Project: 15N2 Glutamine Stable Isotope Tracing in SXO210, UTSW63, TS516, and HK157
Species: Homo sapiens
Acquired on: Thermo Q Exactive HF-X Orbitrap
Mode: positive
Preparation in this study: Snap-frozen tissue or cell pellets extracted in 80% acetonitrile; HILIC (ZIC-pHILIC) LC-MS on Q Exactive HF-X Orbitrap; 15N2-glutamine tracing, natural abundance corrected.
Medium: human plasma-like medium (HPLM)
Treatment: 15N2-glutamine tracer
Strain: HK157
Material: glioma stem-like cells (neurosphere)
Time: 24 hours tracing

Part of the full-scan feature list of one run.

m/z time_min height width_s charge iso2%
132.101 1.88 4.9e5 9 - -
168.122 1.88 3.4e5 7 - -
75.055 1.90 4.0e6 10 - -
309.125 1.90 5.7e5 10 1 -
80.049 1.90 2.8e5 72 - -
266.172 1.92 4.6e6 8 1 -
198.185 1.92 1.9e6 8 1 -
282.145 1.92 1.2e6 8 1 7
208.169 1.92 5.2e5 10 1 -
226.180 1.94 1.7e7 9 1 1
244.190 1.94 9.3e6 8 1 -
180.174 1.94 9.1e5 7 1 -
163.147 1.94 4.2e5 9 1 -
89.071 1.96 1.6e6 48 - -
75.055 2.02 4.0e6 8 - -
171.112 2.02 3.9e5 60 - -
89.071 2.04 3.0e6 6 - -
131.081 2.04 3.7e5 13 - -
212.164 2.06 1.1e6 6 1 -
230.174 2.06 5.1e5 6 - -
252.156 2.06 4.0e5 5 - -
206.138 2.08 3.7e6 6 1 -
228.120 2.08 3.7e5 7 - -
275.196 2.08 3.2e5 7 - -
170.128 2.10 2.9e5 36 - -
123.055 2.11 2.7e7 7 1 -
75.055 2.11 3.2e6 6 - -
123.055 2.15 2.8e7 8 1 -
298.095 2.19 3.0e5 22 - -
83.060 2.31 2.2e6 41 - -
75.055 2.33 3.7e6 6 - -
75.055 2.35 3.9e6 9 - -
207.017 2.35 2.8e5 160 - -
170.128 2.37 2.9e5 33 1 -
393.172 2.39 4.1e6 83 1 1
75.055 2.39 3.9e6 4 - -
141.113 2.39 2.3e6 23 - -
130.159 2.39 1.7e6 46 - -
89.071 2.41 1.6e6 32 - -
83.060 2.43 1.7e6 6 - -
171.149 2.48 5.8e5 5 - -
75.055 2.52 4.2e6 9 - -
75.055 2.56 3.5e6 5 - -
144.982 2.62 3.3e6 7 1 34
83.060 2.64 1.8e6 8 - -
75.055 2.68 3.2e6 7 - -
212.095 2.74 4.1e6 82 - -
231.062 2.74 3.4e6 74 - -
75.055 2.74 2.4e6 9 - -
130.159 2.74 1.9e6 20 - -
88.076 2.74 1.6e6 37 - -
88.076 2.80 1.5e6 9 - -
171.149 2.80 5.4e5 25 - -
245.099 2.80 3.2e5 20 1 -
141.113 2.81 2.3e6 11 - -
83.060 2.81 2.2e6 7 - -
130.159 2.81 2.1e6 8 - -
118.086 2.81 1.2e6 96 - -
83.060 2.87 2.0e6 7 - -
75.055 2.93 3.3e6 6 - -
89.071 2.93 1.6e6 13 - -
170.081 2.93 1.2e6 14 1 -
171.112 2.93 3.5e5 12 - -
141.113 2.95 2.4e6 11 - -
171.148 2.95 4.9e5 5 - -
170.128 2.95 3.3e5 21 - -
112.112 2.97 6.4e5 8 - -
75.055 2.99 3.6e6 4 - -
75.055 3.05 3.8e6 6 - -
83.060 3.05 2.0e6 14 - -
75.055 3.09 3.5e6 5 - -
75.055 3.22 3.1e6 8 - -
83.060 3.24 1.9e6 19 - -
198.079 3.26 4.4e5 16 1 -
83.060 3.28 1.8e6 7 - -
88.076 3.28 1.5e6 8 - -
75.055 3.30 3.5e6 9 - -
212.095 3.38 4.6e6 155 - -
231.062 3.38 3.9e6 144 - -
75.055 3.38 3.5e6 6 - -
130.159 3.38 2.1e6 19 - -
83.060 3.38 1.7e6 8 - -
89.071 3.38 1.6e6 9 1 -
122.081 3.38 4.9e5 85 - -
134.081 3.40 1.7e6 11 1 -
112.112 3.40 7.2e5 42 - -
88.112 3.40 6.8e5 47 - -
171.112 3.40 4.2e5 28 - -
88.050 3.40 3.1e5 108 1 -
75.055 3.42 3.5e6 13 - -
88.076 3.44 1.6e6 6 - -
83.060 3.48 2.1e6 23 - -
89.071 3.48 1.8e6 8 - -
130.159 3.52 1.9e6 15 - -
171.149 3.52 6.0e5 66 - -
88.076 3.54 1.4e6 5 - -
89.071 3.56 1.6e6 5 - -
164.091 3.56 4.3e5 13 - -
88.076 3.61 1.4e6 8 - -
112.895 3.61 2.9e5 153 - -
75.055 3.63 3.5e6 6 - -
141.113 3.65 2.6e6 22 - -
75.055 3.67 3.6e6 7 - -
130.159 3.67 2.0e6 6 - -
88.076 3.71 1.2e6 8 - -
75.055 3.77 3.0e6 7 - -
130.159 3.77 1.8e6 8 - -
89.071 3.79 1.7e6 20 - -
75.055 3.81 2.7e6 4 - -
118.086 3.85 1.2e6 25 - -
245.112 3.85 7.4e5 16 - -
118.122 3.89 1.7e6 6 - -
75.055 3.91 2.7e6 7 - -
83.060 3.91 1.8e6 18 - -
114.091 3.91 7.0e5 40 - -
88.076 3.93 1.2e6 11 - -
118.086 3.99 1.2e6 12 - -
75.055 4.01 2.8e6 8 - -
89.071 4.01 1.7e6 13 - -
170.128 4.01 4.0e5 50 - -
86.096 4.06 8.9e5 9 - -
118.122 4.08 5.8e6 11 1 -
101.071 4.08 3.9e5 9 - -
75.055 4.10 2.8e6 5 - -
153.063 4.10 4.5e5 56 - -
75.055 4.14 2.4e6 5 - -
88.076 4.14 8.4e5 7 - -
171.149 4.16 5.6e5 34 - -
75.055 4.18 2.5e6 8 - -
230.247 4.18 6.6e5 38 1 -
246.169 4.18 6.5e5 14 1 -
89.071 4.20 1.7e6 19 1 -
83.060 4.20 1.6e6 12 - -
75.055 4.26 2.5e6 6 - -
118.086 4.26 1.4e6 8 - -
134.117 4.38 4.1e6 5 - -
83.060 4.40 1.9e6 9 - -
118.086 4.40 1.8e6 14 - -
86.096 4.40 4.6e5 5 1 -
171.112 4.40 4.5e5 39 - -
153.063 4.40 3.8e5 12 1 -
144.927 4.40 3.4e5 13 - -
134.117 4.44 4.8e6 8 1 -
136.061 4.44 6.7e5 11 1 7
268.103 4.44 5.0e5 11 1 29
150.112 4.44 3.7e5 9 - -
75.055 4.47 1.9e6 7 - -
153.063 4.49 3.6e5 57 - -
75.055 4.51 2.1e6 18 - -
83.060 4.53 1.5e6 18 - -
232.154 4.55 3.1e6 9 1 -
114.066 4.57 1.2e7 5 - -
210.109 4.57 5.4e5 7 1 -
170.117 4.57 2.9e5 7 1 22
114.066 4.61 2.4e7 5 1 -
88.075 4.63 6.4e5 8 - -
136.048 4.63 6.0e5 7 - -
152.022 4.63 4.3e5 7 - -
114.066 4.67 2.2e7 5 1 -
144.927 4.67 4.3e5 16 - -
269.018 4.71 1.9e6 73 1 4
139.050 4.73 3.0e5 7 - -
222.115 4.75 8.7e6 9 1 2
260.071 4.75 1.2e6 8 1 4
244.097 4.75 1.2e6 9 1 3
253.044 4.77 1.2e6 83 1 -
112.050 4.77 5.0e5 32 - -
118.086 4.79 2.1e6 8 - -
171.112 4.79 4.7e5 19 - -
88.075 4.81 5.8e5 31 - -
102.128 4.83 1.9e6 11 - -
137.045 4.83 8.4e5 15 - -
291.048 4.83 3.2e5 9 1 -
75.055 4.88 1.3e6 6 - -
89.071 4.90 1.2e6 21 - -
171.149 4.90 6.0e5 22 - -
130.159 4.94 4.2e6 9 - -
102.128 4.94 1.9e6 9 - -
146.027 4.94 4.8e5 5 - -
189.073 4.96 8.3e5 8 1 -
171.112 4.96 3.8e5 11 - -
118.086 4.98 2.3e6 8 - -
130.159 5.00 3.7e6 12 - -
102.128 5.00 2.1e6 26 1 -
112.050 5.00 4.7e5 8 - -
118.086 5.02 2.3e6 11 - -
83.060 5.02 1.7e6 21 - -
128.953 5.12 8.3e5 14 - -
75.055 5.14 1.0e6 19 - -
234.076 5.14 6.0e5 128 - -
198.159 5.16 5.6e5 21 1 -
263.109 5.16 4.8e5 9 1 -
157.133 5.16 3.6e5 11 - -
112.050 5.18 8.6e5 11 - -
114.091 5.18 4.3e5 55 - -
210.133 5.18 3.4e5 80 - -
171.149 5.20 7.0e5 25 - -
118.086 5.22 2.3e6 20 - -
118.122 5.24 1.0e6 23 1 -
78.955 5.24 4.7e5 31 - -
128.953 5.28 1.0e6 9 - -
112.050 5.30 3.3e6 9 1 2
157.133 5.37 4.5e6 14 1 -
83.060 5.43 1.2e6 7 - -
184.144 5.43 4.5e5 14 1 -
158.153 5.43 3.3e5 20 1 -
88.112 5.45 2.5e6 12 1 -
111.091 5.47 7.0e5 12 - -
118.086 5.49 2.5e6 5 - -
166.086 5.53 4.7e6 8 1 -
165.050 5.53 4.8e5 12 - -
120.081 5.55 2.9e6 7 1 -
74.096 5.55 8.1e5 14 - -
78.956 5.55 4.5e5 9 - -
104.992 5.57 9.8e5 22 - -
111.091 5.57 9.4e5 6 - -
181.028 5.57 7.0e5 13 - -
171.149 5.57 5.6e5 43 - -
118.086 5.59 9.0e6 5 - -
83.060 5.63 1.3e6 42 - -
115.123 5.63 2.7e5 13 - -
204.123 5.65 1.5e7 8 1 -
170.129 5.65 9.8e6 28 1 -
111.091 5.65 1.0e6 15 1 -
118.086 5.67 4.8e7 6 1 -
132.102 5.67 5.4e6 8 1 -
156.042 5.67 3.1e6 7 1 5
86.096 5.67 1.5e6 7 1 -
140.068 5.67 9.6e5 7 1 -
176.139 5.67 8.4e5 8 1 -
181.028 5.67 8.1e5 5 - -
133.098 5.67 6.5e5 8 - -
85.028 5.67 2.7e5 8 - -
118.086 5.69 4.6e7 6 1 -
74.096 5.69 2.0e6 8 1 -
88.112 5.69 4.2e5 41 - -
335.104 5.70 4.6e5 8 1 -
220.117 5.72 2.7e5 8 - -
74.096 5.74 2.5e6 7 1 -
144.927 5.78 2.9e6 45 - -
74.096 5.78 2.6e6 8 1 -
128.953 5.78 1.8e6 33 - -
160.901 5.78 1.6e6 46 - -
157.133 5.78 9.1e5 22 - -
104.992 5.80 1.4e6 13 - -
139.914 5.86 5.5e5 5 - -
123.940 5.86 4.6e5 5 - -
139.914 5.92 8.3e5 6 - -
208.918 5.92 2.8e5 8 - -
107.967 5.94 1.3e6 6 - -
123.941 5.94 7.9e5 7 - -
78.956 6.06 5.4e5 9 - -
144.927 6.08 3.1e6 16 - -
118.122 6.08 1.4e6 5 - -
160.901 6.10 1.8e6 13 - -
89.071 6.12 8.4e5 18 - -
88.075 6.12 5.0e5 11 1 -
188.070 6.14 9.0e5 8 1 -
205.097 6.14 6.7e5 9 1 -
119.126 6.19 7.0e5 5 - -
150.058 6.19 4.0e5 7 - -
89.071 6.21 7.6e5 6 - -
118.122 6.23 2.0e7 9 1 -
140.001 6.23 5.8e5 34 - -
144.927 6.25 3.6e6 16 - -
160.901 6.25 2.0e6 11 - -
100.112 6.25 6.1e5 12 1 -
104.992 6.29 1.8e6 13 - -
129.102 6.29 7.7e5 8 1 -
89.071 6.29 7.7e5 12 - -
157.133 6.29 6.1e5 12 - -
78.955 6.31 6.0e5 21 - -
94.929 6.31 3.9e5 70 - -
118.122 6.33 2.0e7 7 - -
83.060 6.37 1.3e6 13 - -
88.075 6.37 5.6e5 26 - -
157.133 6.37 5.1e5 9 - -
79.989 6.37 2.7e5 101 - -
128.953 6.39 2.2e6 9 - -
160.901 6.39 1.9e6 9 - -
140.001 6.39 7.9e5 18 - -
116.070 6.39 5.5e5 4 - -
194.117 6.41 3.1e5 47 1 -
104.992 6.45 1.6e6 8 1 -
117.068 6.49 6.0e6 3 1 -
160.034 6.49 9.3e5 5 1 -
116.047 6.49 3.8e5 8 - -
116.070 6.52 6.6e7 5 1 -
117.068 6.52 8.8e6 6 1 -
70.065 6.52 4.6e5 5 - -
176.008 6.52 3.8e5 6 - -
71.062 6.52 3.7e5 8 - -
269.017 6.52 2.7e5 8 1 -
116.071 6.54 6.2e7 6 1 -
118.086 6.54 5.0e6 12 1 -
117.074 6.54 3.3e6 5 1 7
250.050 6.54 1.2e6 8 - -
198.087 6.54 6.7e5 7 - -
72.081 6.54 5.8e5 9 - -
239.106 6.68 2.4e7 8 1 3
261.088 6.68 6.8e6 8 1 2
277.061 6.68 4.1e6 7 1 3
283.069 6.68 2.0e6 9 1 2
297.158 6.68 1.3e6 6 1 3
315.016 6.68 2.8e5 8 1 18
299.043 6.70 2.0e6 8 1 6
499.185 6.70 3.1e5 6 1 -
160.901 6.74 1.4e6 5 - -
104.992 6.76 1.5e6 20 - -
140.002 6.78 8.0e5 16 1 -
162.112 6.80 3.8e7 8 1 -
181.028 6.80 2.7e6 21 - -
165.051 6.80 2.0e6 22 1 8
74.096 6.80 5.1e5 14 - -
183.061 6.80 4.3e5 23 - -
160.901 6.82 1.8e6 18 - -
199.038 6.82 3.3e5 70 1 -
162.112 6.84 3.9e7 6 1 -
182.081 6.91 1.5e6 7 1 -
118.086 6.97 1.9e6 7 - -
104.070 7.01 3.2e5 16 - -
113.107 7.03 1.2e6 5 - -
104.070 7.09 7.9e5 7 1 -
113.107 7.13 5.2e6 9 - -
83.060 7.13 1.3e6 12 - -
100.112 7.15 1.1e6 4 - -
100.112 7.19 6.0e6 8 1 -
198.091 7.19 4.3e5 9 - -
198.093 7.19 4.0e5 8 - -
198.089 7.23 5.2e7 7 1 -
100.112 7.23 6.6e6 7 1 -
113.107 7.23 6.1e6 8 1 -
257.137 7.23 2.4e6 5 1 -
220.070 7.23 2.4e6 7 1 -
236.044 7.23 1.0e6 7 1 7
258.026 7.23 5.6e5 7 1 6
242.052 7.23 5.5e5 7 1 -
256.141 7.23 4.2e5 6 1 27
113.107 7.29 4.9e6 6 - -
171.149 7.29 5.1e5 199 - -
74.096 7.31 9.3e5 6 - -
112.895 7.34 5.9e5 22 - -
132.077 7.36 2.4e6 4 - -
74.096 7.38 1.1e6 12 1 -
83.060 7.38 9.2e5 9 - -
80.948 7.38 4.6e5 26 - -
118.086 7.40 2.1e6 17 - -
132.066 7.40 1.3e6 4 1 -
155.080 7.40 2.7e5 18 - -
132.066 7.42 2.3e6 3 1 -
132.104 7.44 6.4e5 5 - -
170.032 7.46 2.4e6 5 1 7
132.066 7.46 1.6e6 5 1 -
132.077 7.50 2.5e8 5 1 -
258.109 7.50 3.7e6 8 1 -
280.091 7.50 7.5e5 8 - -
122.081 7.52 1.7e7 5 - -
191.125 7.52 6.7e6 9 1 -
154.058 7.52 3.4e6 8 1 -
170.032 7.52 2.8e6 5 1 6
133.073 7.52 1.4e6 8 - -
136.048 7.52 1.2e6 7 - -
192.014 7.52 1.0e6 8 - -
114.066 7.52 8.6e5 9 - -
263.145 7.52 4.8e5 5 - -
345.064 7.52 2.8e5 7 - -
132.077 7.54 2.8e8 7 1 -
120.065 7.54 1.4e6 3 - -
176.040 7.54 8.2e5 8 - -
296.064 7.54 3.5e5 8 - -
329.091 7.54 3.4e5 7 - -
224.848 7.54 3.2e5 9 - -
307.109 7.54 3.1e5 7 - -
190.129 7.54 3.0e5 7 - -
247.057 7.54 2.9e5 6 - -
132.077 7.56 2.0e8 6 1 -
90.055 7.56 9.5e6 5 - -
132.077 7.58 1.5e8 5 1 -
122.081 7.60 2.5e7 5 1 -
120.065 7.60 6.3e6 7 1 -
102.055 7.60 7.0e5 8 - -
74.060 7.60 5.4e5 10 - -
91.052 7.62 2.4e6 7 - -
104.070 7.62 7.5e5 16 - -
164.029 7.62 3.4e5 7 - -
90.055 7.63 1.4e7 5 1 -
110.071 7.63 7.9e5 6 - -
80.948 7.67 7.4e5 15 - -
110.027 7.69 7.0e5 3 - -
112.895 7.71 1.3e6 9 - -
96.922 7.71 1.2e6 7 - -
83.060 7.71 1.1e6 8 1 -
154.085 7.71 4.4e5 9 - -
114.892 7.71 2.7e5 9 - -
98.919 7.71 2.6e5 13 - -
122.081 7.73 2.3e7 12 - -
156.077 7.73 5.7e6 13 1 -
155.080 7.73 3.4e6 7 - -
119.104 7.73 2.5e6 7 - -
110.071 7.73 1.1e6 8 1 -
